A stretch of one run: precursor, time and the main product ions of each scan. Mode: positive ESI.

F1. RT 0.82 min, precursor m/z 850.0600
[812.7131, 20]|[809.0045, 14]|[808.7745, 26]|[808.0161, 100]|[807.9483, 20]|[735.6989, 28]|[687.7584, 17]|[676.0230, 20]|[580.6470, 34]|[574.6771, 16]|[572.7083, 24]|[543.9803, 22]|[528.7098, 38]|[516.8735, 21]|[452.9460, 15]|[439.8014, 36]|[428.8058, 24]|[236.9572, 41]|[149.9728, 24]|[85.9483, 38]

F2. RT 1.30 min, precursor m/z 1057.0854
[1031.9056, 24]|[949.6050, 17]|[946.2347, 43]|[946.0082, 33]|[945.0040, 69]|[944.9311, 22]|[943.9819, 90]|[895.4700, 12]|[880.9494, 35]|[790.1971, 31]|[672.1827, 14]|[656.6690, 30]|[608.1675, 24]|[523.8511, 34]|[177.0065, 23]|[136.0703, 100]|[125.8958, 5]

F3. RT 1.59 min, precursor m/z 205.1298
[156.9824, 34]|[156.9524, 27]|[138.9703, 36]|[120.9586, 100]

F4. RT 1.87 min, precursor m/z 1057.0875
[1048.9443, 13]|[949.3480, 13]|[948.3425, 17]|[945.9965, 19]|[944.9844, 44]|[944.0021, 95]|[943.9597, 100]|[943.6045, 16]|[943.3783, 12]|[932.7228, 21]|[845.1736, 19]|[818.8008, 27]|[811.6577, 24]|[717.7834, 18]|[666.6012, 21]|[664.6500, 21]|[550.1248, 28]|[342.8201, 22]|[334.1383, 3]|[136.0736, 29]|[57.0221, 6]

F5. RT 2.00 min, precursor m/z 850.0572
[831.6608, 21]|[812.1467, 11]|[807.9846, 100]|[736.6501, 25]|[693.9949, 43]|[681.8217, 40]|[676.0282, 52]|[675.9772, 25]|[670.8433, 44]|[621.6672, 40]|[605.8005, 22]|[594.0036, 31]|[564.9666, 45]|[563.9642, 51]|[528.9713, 38]|[488.8260, 31]|[464.9704, 54]|[450.8902, 35]|[369.0024, 9]|[344.9355, 31]

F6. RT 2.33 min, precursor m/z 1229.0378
[1183.7987, 76]|[1145.5455, 53]|[1116.9220, 23]|[1103.7046, 12]|[1097.0166, 39]|[1052.9709, 79]|[1052.6222, 50]|[985.9673, 56]|[984.9496, 20]|[899.1375, 56]|[876.6137, 30]|[872.9111, 53]|[761.6746, 24]|[755.8140, 67]|[629.9114, 58]|[543.7574, 42]|[536.9103, 35]|[535.4908, 70]|[513.9545, 21]|[349.1396, 59]|[332.9171, 100]|[289.1315, 61]|[187.0840, 8]|[107.9661, 48]

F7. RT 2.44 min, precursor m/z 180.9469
[148.9653, 53]|[97.9674, 100]

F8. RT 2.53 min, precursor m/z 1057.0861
[1039.9452, 20]|[944.9652, 33]|[944.5091, 24]|[944.2645, 17]|[943.9966, 25]|[943.9703, 29]|[869.1040, 7]|[842.9122, 17]|[803.2700, 21]|[799.2305, 11]|[784.0883, 7]|[731.4503, 9]|[671.8939, 11]|[474.3724, 4]|[136.0721, 100]

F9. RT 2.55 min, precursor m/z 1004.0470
[944.9750, 13]|[943.9881, 100]|[943.8190, 14]|[920.9321, 15]|[862.7210, 22]|[820.9612, 20]|[795.3817, 16]|[752.6656, 28]|[691.7257, 26]|[543.8967, 30]|[509.7398, 5]|[477.8994, 21]|[467.7637, 17]

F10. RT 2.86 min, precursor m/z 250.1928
[234.9392, 24]|[202.8634, 21]|[202.1056, 37]|[198.9309, 21]|[198.1905, 23]|[162.0752, 8]|[158.9685, 14]|[145.0480, 61]|[144.0677, 21]|[134.9408, 3]|[123.1154, 22]|[117.1108, 25]|[116.1052, 100]|[86.0922, 23]

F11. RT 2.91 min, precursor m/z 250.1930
[246.9031, 15]|[237.9323, 18]|[216.9360, 14]|[205.0891, 13]|[198.9197, 18]|[193.8657, 15]|[192.0162, 16]|[170.9973, 17]|[168.1335, 15]|[145.0680, 18]|[142.1215, 17]|[133.0677, 18]|[128.1164, 18]|[128.0984, 19]|[123.1178, 100]|[123.0713, 14]|[120.0605, 21]|[117.1076, 16]|[116.1074, 49]|[115.9549, 17]|[103.0881, 21]|[103.0315, 23]|[102.0917, 54]|[101.0217, 21]|[98.9950, 21]|[96.0761, 22]|[95.0837, 21]|[95.0177, 14]

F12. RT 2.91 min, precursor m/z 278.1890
[278.1901, 100]|[276.0536, 10]|[261.2059, 56]|[247.0658, 28]|[226.9485, 27]|[218.1101, 37]|[216.9360, 31]|[214.9588, 24]|[185.9098, 45]|[180.8938, 39]|[177.1020, 40]|[166.9741, 29]|[156.9225, 32]|[144.9841, 21]|[141.0734, 42]|[134.9755, 37]|[118.0691, 20]|[91.0613, 32]

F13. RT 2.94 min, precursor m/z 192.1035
[181.0799, 45]|[164.0756, 56]|[151.0986, 38]|[150.0887, 46]|[149.0870, 100]|[138.8578, 57]|[135.0658, 36]|[134.0640, 53]|[132.0755, 33]|[129.8480, 30]|[123.9717, 41]|[123.0692, 36]|[122.0600, 32]|[109.0297, 49]|[107.0746, 75]|[106.0658, 93]|[105.9981, 9]|[105.0576, 58]|[85.9095, 26]|[84.9218, 34]|[72.9144, 28]

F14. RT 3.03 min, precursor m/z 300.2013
[246.1499, 15]|[242.1382, 19]|[224.8992, 19]|[202.1045, 66]|[187.1329, 18]|[162.0771, 14]|[160.0620, 17]|[159.0675, 16]|[156.1007, 17]|[145.9395, 21]|[145.0489, 75]|[143.0933, 100]|[133.1311, 14]|[133.0998, 16]|[123.1182, 40]|[121.0986, 15]|[116.9428, 14]|[116.1043, 43]|[115.0379, 20]|[110.0983, 22]|[105.0718, 16]|[103.0884, 15]|[102.0931, 36]|[101.0235, 32]|[100.0492, 33]|[99.0457, 34]|[95.0873, 16]|[81.0760, 19]

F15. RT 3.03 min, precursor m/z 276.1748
[267.1548, 27]|[250.9255, 32]|[214.0813, 26]|[204.8668, 32]|[202.1128, 26]|[188.1062, 46]|[186.1269, 36]|[179.0833, 30]|[177.1178, 26]|[176.1054, 28]|[173.0988, 34]|[165.0686, 27]|[163.0909, 51]|[162.0900, 100]|[161.0857, 29]|[152.9537, 24]|[149.0819, 25]|[148.0727, 33]|[147.0659, 48]|[146.1199, 27]|[146.0663, 49]|[145.0475, 34]|[144.0773, 33]|[141.0757, 30]|[123.1088, 26]|[101.0251, 24]|[95.0856, 29]|[54.9713, 38]

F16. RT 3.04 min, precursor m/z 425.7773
[367.2624, 28]|[350.2299, 19]|[340.2269, 23]|[334.8663, 20]|[311.9060, 22]|[298.9568, 30]|[285.6897, 26]|[285.1826, 76]|[284.1913, 44]|[247.0313, 22]|[246.1624, 21]|[228.1166, 36]|[227.1313, 54]|[208.9579, 25]|[203.1091, 25]|[202.8662, 27]|[202.1078, 100]|[201.9940, 24]|[200.8556, 19]|[185.0775, 21]|[184.1331, 59]|[167.1593, 21]|[166.1567, 24]|[145.0504, 55]|[144.8691, 19]|[139.0125, 19]|[123.1198, 29]|[110.0900, 31]

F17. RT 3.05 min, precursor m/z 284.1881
[258.9366, 19]|[245.1595, 15]|[235.1467, 11]|[228.1288, 18]|[226.0947, 12]|[203.1111, 12]|[202.1115, 54]|[185.1019, 11]|[184.0932, 15]|[164.1417, 15]|[162.0726, 13]|[154.9614, 10]|[145.0483, 100]|[143.0905, 15]|[140.1435, 15]|[128.1096, 14]|[126.0571, 14]|[123.1172, 38]|[123.0403, 17]|[102.0916, 14]|[101.0211, 13]|[99.0444, 10]|[95.0837, 17]|[93.0664, 17]|[93.0510, 16]|[89.0836, 16]|[55.9302, 14]|[46.0177, 13]

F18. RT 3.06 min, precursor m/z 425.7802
[407.3123, 9]|[385.2732, 20]|[384.7382, 23]|[369.2618, 22]|[367.2604, 25]|[359.2376, 15]|[339.7975, 11]|[336.0729, 14]|[325.2160, 14]|[324.2005, 12]|[323.1339, 15]|[311.2104, 20]|[286.1844, 22]|[285.1871, 35]|[246.1468, 17]|[228.8895, 10]|[228.1193, 20]|[217.8662, 20]|[202.1101, 100]|[202.0025, 10]|[201.8441, 19]|[184.1335, 34]|[169.1000, 17]|[158.9785, 16]|[145.0464, 41]|[124.1223, 12]|[123.1178, 56]|[90.0838, 16]

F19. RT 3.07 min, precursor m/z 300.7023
[284.1845, 38]|[241.0678, 33]|[232.0348, 41]|[229.1204, 50]|[217.1206, 31]|[216.1235, 100]|[202.1078, 62]|[185.1669, 44]|[182.9743, 37]|[167.0358, 46]|[162.0904, 38]|[159.0634, 82]|[146.1367, 51]|[146.0309, 50]|[145.0513, 68]|[130.9547, 33]|[130.9365, 37]|[125.0375, 33]|[123.1131, 78]|[121.9653, 32]|[119.9755, 35]|[118.9639, 38]|[115.0372, 56]|[110.0983, 39]|[102.1062, 42]|[102.0902, 33]|[101.0231, 72]|[75.8755, 54]

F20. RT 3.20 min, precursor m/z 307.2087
[263.9054, 21]|[225.0068, 20]|[217.1413, 21]|[216.1251, 21]|[202.1082, 72]|[200.1501, 30]|[192.1018, 21]|[159.0655, 39]|[156.0995, 19]|[145.0487, 55]|[142.1193, 20]|[132.0206, 23]|[128.1052, 18]|[124.1193, 30]|[123.1195, 44]|[117.1087, 21]|[116.1076, 100]|[116.0771, 20]|[116.0428, 25]|[115.0434, 24]|[102.0927, 22]|[101.0217, 22]|[99.0429, 53]|[95.0828, 22]|[93.0692, 18]|[87.1147, 25]|[81.0223, 18]|[73.9428, 20]

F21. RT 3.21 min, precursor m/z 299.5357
[284.1881, 15]|[270.9715, 18]|[245.1457, 20]|[216.1205, 28]|[203.1090, 27]|[202.1128, 43]|[170.0825, 24]|[166.1625, 20]|[159.0666, 25]|[146.0574, 22]|[145.0507, 64]|[143.0949, 29]|[129.1142, 23]|[126.0501, 19]|[125.0866, 5]|[124.1192, 21]|[123.1177, 36]|[116.1090, 100]|[115.0416, 18]|[108.0923, 7]|[102.0908, 18]|[99.0485, 41]|[92.0604, 22]|[91.9046, 15]|[64.0687, 16]|[51.9161, 12]

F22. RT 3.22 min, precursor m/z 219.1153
[180.9203, 30]|[163.0901, 25]|[162.0911, 51]|[146.1005, 37]|[146.0606, 79]|[135.0031, 23]|[134.9337, 24]|[134.0940, 40]|[133.0529, 79]|[132.0799, 38]|[128.0574, 33]|[119.0795, 20]|[118.0723, 35]|[117.8463, 25]|[117.0690, 86]|[116.9302, 27]|[116.0631, 58]|[115.0541, 50]|[107.0703, 22]|[106.0651, 47]|[105.0715, 33]|[104.0622, 37]|[103.1405, 22]|[92.0580, 32]|[91.0547, 100]|[61.9047, 32]|[58.0608, 27]|[50.0741, 30]

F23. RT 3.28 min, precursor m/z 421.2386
[421.2365, 100]|[377.1399, 23]|[375.2059, 26]|[360.9220, 41]|[300.8731, 32]|[286.9761, 30]|[281.8206, 37]|[264.8695, 27]|[242.9317, 33]|[220.1335, 31]|[220.1245, 41]|[220.0337, 43]|[203.1696, 20]|[202.2118, 30]|[177.9531, 30]|[175.1394, 38]|[175.0840, 40]|[174.1292, 26]|[164.0015, 43]|[161.0708, 31]|[159.0613, 39]|[149.0212, 43]|[144.1202, 47]|[123.1242, 43]|[115.0415, 31]|[71.9556, 43]|[59.0324, 43]

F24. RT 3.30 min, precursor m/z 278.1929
[263.1715, 23]|[262.1618, 56]|[248.1899, 52]|[234.9481, 46]|[230.9233, 54]|[230.7388, 69]|[220.1103, 58]|[216.9437, 72]|[204.9834, 52]|[204.0100, 34]|[202.0758, 44]|[176.9587, 56]|[168.0765, 59]|[165.0123, 49]|[155.1125, 69]|[155.0852, 100]|[155.0654, 63]|[152.0564, 20]|[145.0247, 49]|[141.0709, 28]|[130.0724, 72]|[117.0664, 72]|[116.9513, 51]|[115.0585, 76]|[105.1288, 46]|[91.0563, 58]|[84.0855, 68]|[81.0580, 37]

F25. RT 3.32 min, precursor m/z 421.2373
[410.4835, 49]|[402.1987, 31]|[395.7703, 25]|[374.0154, 34]|[337.0914, 22]|[326.9121, 57]|[310.8873, 45]|[303.8840, 43]|[297.0120, 39]|[285.1951, 36]|[231.0473, 38]|[220.1317, 38]|[213.1038, 34]|[174.1261, 100]|[166.1571, 23]|[149.0235, 47]|[141.1324, 26]|[134.0359, 38]|[130.0746, 7]|[109.0482, 41]

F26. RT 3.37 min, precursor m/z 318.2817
[318.2797, 100]|[316.1245, 21]|[299.1533, 33]|[260.0558, 16]|[239.0974, 27]|[229.0915, 20]|[220.0575, 17]|[214.8131, 32]|[204.8841, 23]|[203.1272, 18]|[202.1045, 20]|[189.1268, 35]|[159.0615, 23]|[145.0513, 27]|[143.0757, 19]|[142.0871, 19]|[133.0747, 20]|[129.0690, 22]|[121.1031, 22]|[116.0686, 17]|[107.0542, 21]|[105.0699, 22]|[103.9325, 20]|[95.0857, 21]|[92.0631, 29]|[91.0556, 19]|[91.0290, 19]|[46.9909, 25]

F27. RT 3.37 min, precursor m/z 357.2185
[324.2166, 30]|[285.1990, 25]|[267.8647, 37]|[264.0089, 31]|[262.9980, 100]|[261.0095, 96]|[260.0108, 26]|[229.0128, 63]|[228.0113, 23]|[227.1503, 27]|[216.1232, 41]|[203.1216, 24]|[202.1065, 37]|[194.0505, 26]|[180.9742, 26]|[174.9631, 24]|[167.9787, 22]|[166.0126, 31]|[159.0648, 94]|[158.0725, 31]|[155.8101, 21]|[145.0527, 25]|[143.0940, 85]|[141.0688, 26]|[140.1425, 27]|[123.1188, 56]|[99.0386, 24]|[53.9023, 32]

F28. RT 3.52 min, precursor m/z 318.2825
[318.2806, 100]|[268.1875, 19]|[262.0559, 19]|[260.0719, 18]|[255.0698, 19]|[236.0574, 23]|[226.1549, 19]|[209.1049, 20]|[205.1333, 24]|[190.1336, 23]|[189.1290, 49]|[178.0108, 25]|[171.1214, 22]|[169.9009, 25]|[157.1011, 21]|[145.0946, 19]|[145.0492, 21]|[143.0841, 18]|[140.0071, 17]|[129.0815, 31]|[129.0667, 19]|[127.0420, 23]|[116.1051, 19]|[107.0515, 46]|[105.0781, 24]|[104.0198, 21]|[95.0916, 20]|[58.0351, 22]

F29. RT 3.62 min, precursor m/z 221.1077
[212.0944, 43]|[204.1015, 53]|[160.9195, 100]|[143.9795, 16]|[133.1092, 42]|[123.0361, 49]|[96.9953, 47]

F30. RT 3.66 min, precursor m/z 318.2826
[318.2794, 100]|[235.0552, 14]|[189.1265, 98]|[178.1185, 13]|[177.1337, 13]|[167.9374, 18]|[157.0995, 32]|[154.0853, 13]|[144.0892, 19]|[143.0828, 24]|[141.0190, 20]|[138.0965, 17]|[135.0744, 19]|[129.0699, 44]|[128.0601, 33]|[126.0143, 13]|[123.0668, 15]|[117.0849, 15]|[115.0562, 19]|[114.0935, 17]|[108.0544, 22]|[107.0489, 86]|[105.0714, 17]|[103.0528, 16]|[100.8951, 13]|[97.0599, 13]|[91.0546, 42]|[91.0214, 15]

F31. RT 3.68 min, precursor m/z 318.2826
[312.3348, 32]|[266.9595, 29]|[246.0561, 26]|[208.9261, 34]|[190.1286, 28]|[189.1259, 100]|[178.9874, 31]|[171.1178, 24]|[164.1722, 30]|[157.0989, 30]|[156.0062, 26]|[154.0089, 30]|[149.0989, 28]|[143.1065, 24]|[143.0851, 84]|[141.0757, 27]|[135.0818, 28]|[131.0871, 32]|[129.0738, 35]|[129.0462, 31]|[117.0712, 36]|[108.0532, 33]|[107.0486, 68]|[105.0718, 28]|[104.0562, 30]|[91.0566, 37]|[80.9613, 26]|[71.9623, 24]

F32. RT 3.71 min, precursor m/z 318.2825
[318.2788, 100]|[312.2333, 12]|[258.1016, 12]|[205.1263, 8]|[189.1253, 35]|[181.0545, 8]|[174.1348, 8]|[172.1179, 8]|[171.1130, 10]|[167.0719, 7]|[156.0710, 8]|[154.0857, 8]|[145.0489, 7]|[143.0853, 8]|[135.0774, 10]|[131.0858, 14]|[130.0771, 7]|[129.0676, 25]|[116.0621, 10]|[108.0530, 7]|[107.0828, 7]|[107.0521, 30]|[106.0745, 8]|[105.0685, 28]|[102.9810, 8]|[100.8712, 7]|[95.0859, 8]|[91.0571, 9]

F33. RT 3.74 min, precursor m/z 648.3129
[570.2725, 21]|[523.7654, 25]|[513.8195, 28]|[465.3565, 23]|[441.2930, 22]|[416.8477, 22]|[304.1181, 33]|[304.1060, 24]|[288.0700, 26]|[276.1183, 33]|[276.0906, 40]|[235.0707, 24]|[233.0634, 19]|[232.0636, 54]|[208.0385, 26]|[203.1075, 21]|[202.0962, 65]|[189.0725, 28]|[186.0538, 100]|[174.0580, 26]|[162.0323, 24]|[160.0423, 94]|[142.0339, 20]|[134.0523, 27]|[121.0112, 21]|[114.0490, 24]|[106.0685, 50]|[75.9779, 20]

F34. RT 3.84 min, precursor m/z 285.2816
[268.2071, 31]|[259.0524, 42]|[252.9573, 33]|[243.0594, 29]|[241.0382, 73]|[223.0273, 100]|[205.1315, 39]|[205.0186, 41]|[202.9799, 28]|[187.0056, 40]|[185.1402, 33]|[184.9290, 30]|[184.1206, 27]|[178.1261, 39]|[177.0228, 31]|[167.0773, 40]|[150.9960, 31]|[150.0681, 28]|[149.0587, 64]|[131.0916, 38]|[131.0506, 33]|[127.9612, 36]|[121.0616, 36]|[117.0006, 35]|[114.9521, 27]|[112.0219, 37]|[97.0306, 37]|[93.0666, 28]

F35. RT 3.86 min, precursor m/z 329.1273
[327.2046, 10]|[311.0531, 15]|[226.9639, 16]|[169.0745, 12]|[168.0666, 10]|[167.0682, 54]|[151.0596, 12]|[150.0657, 15]|[150.0315, 17]|[149.0638, 54]|[145.0132, 15]|[138.0733, 13]|[131.0438, 16]|[128.0491, 16]|[122.0677, 14]|[121.1011, 17]|[121.0662, 100]|[117.0162, 14]|[115.0631, 21]|[113.8621, 15]|[101.9396, 11]|[97.0686, 22]|[97.0291, 17]|[96.0333, 17]|[93.0675, 16]|[93.0603, 23]|[91.0554, 15]|[54.9464, 10]

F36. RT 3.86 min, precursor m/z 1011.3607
[750.1025, 15]|[634.6920, 14]|[597.4333, 16]|[563.0808, 17]|[518.9969, 15]|[518.1710, 48]|[517.4672, 16]|[517.1701, 84]|[517.0009, 14]|[516.4897, 18]|[433.9323, 15]|[375.0295, 15]|[371.1221, 18]|[370.1196, 26]|[369.1144, 100]|[353.1216, 14]|[352.1128, 18]|[351.1057, 74]|[346.8678, 18]|[312.9727, 16]|[305.9145, 21]|[304.0584, 18]|[291.0846, 14]|[276.0713, 19]|[241.3063, 20]|[240.9633, 17]|[205.0553, 15]|[203.0509, 49]

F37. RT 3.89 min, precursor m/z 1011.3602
[666.2272, 4]|[519.1718, 11]|[518.1729, 34]|[517.2391, 7]|[517.1686, 100]|[445.0936, 5]|[431.1133, 4]|[387.7939, 3]|[378.3824, 4]|[371.1214, 8]|[370.1177, 15]|[369.1144, 81]|[358.1213, 5]|[352.1097, 12]|[351.1057, 38]|[323.1219, 3]|[283.0354, 4]|[279.2743, 4]|[276.0771, 4]|[267.0772, 3]|[230.8332, 3]|[204.0580, 4]|[203.0526, 12]|[201.0371, 6]|[189.0509, 5]|[173.0650, 4]|[131.0483, 3]|[121.0769, 3]

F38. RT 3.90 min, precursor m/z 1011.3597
[734.3073, 4]|[697.1705, 5]|[520.1781, 4]|[519.1710, 7]|[518.1705, 19]|[517.1688, 100]|[370.1211, 18]|[369.1960, 6]|[369.1145, 66]|[353.1127, 6]|[352.1081, 11]|[351.1057, 49]|[335.8874, 5]|[323.1039, 6]|[312.1667, 4]|[305.0690, 5]|[283.1927, 4]|[276.0755, 4]|[273.0333, 4]|[205.2005, 4]|[204.0588, 4]|[203.0520, 27]|[202.0509, 4]|[201.0348, 7]|[189.0510, 6]|[171.0451, 6]|[165.8549, 4]|[49.0319, 4]

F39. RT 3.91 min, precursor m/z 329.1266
[272.0868, 10]|[238.9899, 9]|[168.0757, 12]|[167.0704, 68]|[150.0654, 15]|[149.0591, 60]|[149.0360, 9]|[143.0925, 13]|[131.0522, 17]|[122.0644, 14]|[121.9809, 11]|[121.0652, 100]|[111.0801, 14]|[109.0274, 14]|[107.0850, 11]|[107.0520, 16]|[102.0722, 13]|[101.0213, 15]|[98.9753, 11]|[98.0291, 15]|[97.0306, 13]|[96.9581, 12]|[96.0938, 16]|[95.0897, 21]|[93.0685, 18]|[92.0555, 14]|[91.0534, 16]|[82.0612, 17]

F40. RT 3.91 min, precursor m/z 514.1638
[385.0849, 14]|[370.1198, 16]|[369.1148, 79]|[368.0815, 8]|[352.1068, 11]|[351.1057, 100]|[323.1053, 11]|[291.9918, 7]|[265.0377, 9]|[247.0337, 11]|[237.0217, 7]|[204.0554, 16]|[203.0530, 81]|[201.0385, 28]|[195.0396, 8]|[193.0659, 7]|[189.0515, 14]|[186.0376, 8]|[171.0397, 11]|[167.0708, 15]|[161.9944, 8]|[152.9785, 7]|[152.0445, 7]|[150.0654, 12]|[149.0609, 56]|[121.8754, 8]|[121.0643, 14]|[91.0582, 8]

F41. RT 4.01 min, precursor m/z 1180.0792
[974.0739, 18]|[944.9995, 15]|[944.0216, 35]|[943.9789, 41]|[923.7489, 17]|[902.1361, 14]|[899.0243, 18]|[827.6641, 15]|[798.5676, 18]|[728.6761, 15]|[714.9605, 18]|[555.9054, 19]|[540.0787, 15]|[506.2006, 17]|[488.1657, 27]|[486.8649, 16]|[444.1153, 29]|[377.2215, 23]|[367.2836, 20]|[277.0732, 15]|[266.0858, 19]|[260.0535, 16]|[259.2507, 18]|[259.1258, 25]|[259.0541, 100]|[183.8289, 15]|[160.9295, 14]|[103.8493, 19]

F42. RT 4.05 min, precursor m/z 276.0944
[263.1605, 37]|[262.1594, 60]|[218.1045, 18]|[217.1079, 26]|[206.0942, 20]|[205.1001, 35]|[204.0943, 42]|[203.0860, 65]|[202.0758, 25]|[192.0970, 47]|[191.0883, 45]|[179.0825, 19]|[178.0763, 21]|[167.8937, 18]|[167.0838, 28]|[165.0638, 28]|[160.0410, 23]|[158.0926, 21]|[156.8254, 23]|[155.0823, 49]|[142.0729, 32]|[129.0703, 44]|[128.0640, 33]|[117.0727, 21]|[115.0497, 38]|[114.0358, 100]|[105.0699, 22]|[100.0255, 19]

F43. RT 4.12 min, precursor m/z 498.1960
[421.2242, 39]|[336.1374, 53]|[319.1108, 35]|[287.0786, 48]|[271.8700, 33]|[259.0703, 59]|[243.0747, 42]|[242.1199, 27]|[242.0743, 28]|[233.0929, 28]|[205.0939, 34]|[203.0825, 100]|[202.0961, 30]|[188.0724, 38]|[188.0163, 29]|[185.0487, 49]|[178.0850, 39]|[173.0768, 41]|[170.1085, 29]|[169.0973, 37]|[160.0405, 29]|[146.0600, 30]|[140.0588, 33]|[130.0646, 58]|[118.0673, 27]|[114.0367, 59]|[106.0685, 47]|[95.0226, 40]

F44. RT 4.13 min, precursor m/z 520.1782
[503.3121, 9]|[442.8036, 10]|[432.9208, 12]|[421.2298, 10]|[387.0924, 9]|[361.1293, 9]|[359.1198, 28]|[358.1189, 100]|[348.9278, 13]|[326.1454, 13]|[324.1584, 12]|[289.7886, 11]|[271.0568, 9]|[263.8408, 9]|[254.0377, 10]|[250.9037, 11]|[245.0930, 32]|[240.0648, 9]|[224.8935, 10]|[220.1314, 10]|[186.0511, 9]|[176.1472, 10]|[173.0676, 10]|[156.0412, 9]|[150.9641, 10]|[117.0721, 9]|[104.8762, 12]|[50.9072, 10]

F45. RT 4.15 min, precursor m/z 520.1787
[462.9507, 23]|[451.9468, 18]|[422.2369, 15]|[382.9642, 21]|[381.0970, 24]|[359.1201, 39]|[358.1673, 27]|[358.1190, 100]|[355.7982, 15]|[327.1609, 16]|[326.1645, 19]|[312.9687, 24]|[311.1405, 16]|[308.9571, 16]|[299.9317, 14]|[298.0664, 14]|[285.0645, 28]|[283.0920, 21]|[258.0312, 19]|[249.1570, 17]|[242.1384, 23]|[233.0761, 22]|[227.1225, 17]|[210.0585, 17]|[203.0535, 19]|[169.1131, 17]|[143.0924, 25]|[142.0657, 20]

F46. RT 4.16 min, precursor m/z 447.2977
[447.2926, 100]|[445.2653, 18]|[401.7444, 22]|[359.2454, 17]|[291.8827, 19]|[279.0878, 13]|[263.1654, 18]|[252.9127, 16]|[223.9065, 18]|[206.9690, 22]|[178.9982, 17]|[167.9839, 21]|[109.0962, 19]

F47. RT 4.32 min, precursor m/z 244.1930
[213.9653, 46]|[213.1160, 40]|[201.0027, 39]|[181.1538, 55]|[180.1721, 48]|[173.1332, 38]|[170.9637, 54]|[170.1034, 52]|[163.1516, 56]|[148.9705, 32]|[146.0614, 57]|[145.0635, 42]|[138.1342, 38]|[132.0802, 49]|[123.1134, 44]|[120.0804, 40]|[117.0658, 61]|[114.9542, 33]|[111.0823, 48]|[109.0984, 100]|[108.0800, 43]|[105.0679, 36]|[104.9517, 59]|[97.0679, 46]|[93.0704, 41]|[71.9388, 75]

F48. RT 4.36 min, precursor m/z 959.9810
[938.5505, 32]|[861.7343, 74]|[819.8960, 58]|[727.6618, 64]|[726.6635, 80]|[694.9023, 54]|[663.9225, 48]|[661.8932, 88]|[659.7700, 86]|[626.6545, 62]|[609.3327, 58]|[603.7007, 38]|[582.8414, 66]|[579.6505, 68]|[575.7708, 68]|[566.2920, 44]|[562.0940, 50]|[548.7261, 90]|[539.3995, 30]|[514.7811, 98]|[401.1148, 100]|[362.9902, 34]|[358.2393, 80]|[226.9458, 68]|[161.0206, 68]

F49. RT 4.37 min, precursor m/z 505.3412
[481.5224, 88]|[472.2949, 66]|[459.1391, 53]|[453.0354, 43]|[444.8207, 67]|[419.8401, 48]|[414.8065, 76]|[405.4193, 100]|[400.8398, 55]|[399.2116, 48]|[391.2703, 62]|[373.1700, 81]|[364.8164, 72]|[363.3657, 100]|[361.2631, 45]|[353.8716, 60]|[332.7904, 26]|[320.8773, 62]|[278.1545, 59]|[269.1075, 91]|[261.1066, 78]|[251.1246, 76]|[246.9348, 47]|[246.8472, 74]|[239.0915, 52]|[213.9303, 36]|[205.1350, 64]|[126.0144, 55]

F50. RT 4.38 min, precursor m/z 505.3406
[505.3347, 100]|[481.6620, 5]|[448.9438, 5]|[448.3452, 6]|[443.2603, 6]|[408.8247, 6]|[404.4940, 5]|[400.0909, 4]|[395.1617, 4]|[385.8756, 5]|[378.8703, 4]|[376.1208, 5]|[354.7893, 5]|[345.2718, 4]|[319.1646, 4]|[317.9178, 7]|[314.2555, 5]|[313.2084, 5]|[283.9032, 4]|[271.0569, 6]|[250.9196, 5]|[247.0160, 5]|[243.0593, 5]|[230.9843, 5]|[207.1897, 4]|[203.0990, 7]|[201.9236, 5]|[82.9597, 4]

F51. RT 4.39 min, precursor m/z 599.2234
[479.4369, 21]|[476.2347, 22]|[440.1065, 18]|[439.1550, 17]|[429.8784, 17]|[355.7835, 25]|[349.1399, 18]|[324.1406, 23]|[319.1220, 18]|[306.1162, 17]|[305.1176, 18]|[276.0671, 22]|[267.1032, 19]|[239.1170, 45]|[223.1033, 17]|[222.0907, 22]|[217.0916, 21]|[189.0686, 18]|[174.1165, 19]|[174.0509, 25]|[160.0447, 35]|[143.0615, 24]|[134.0639, 18]|[126.0332, 29]|[118.0649, 25]|[114.0384, 34]|[106.0658, 100]|[101.0093, 22]

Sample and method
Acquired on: maXis
Sample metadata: extract: methanol; run type: standard; dose: 10 µM
Study: NIH Pharmacologically Active Library
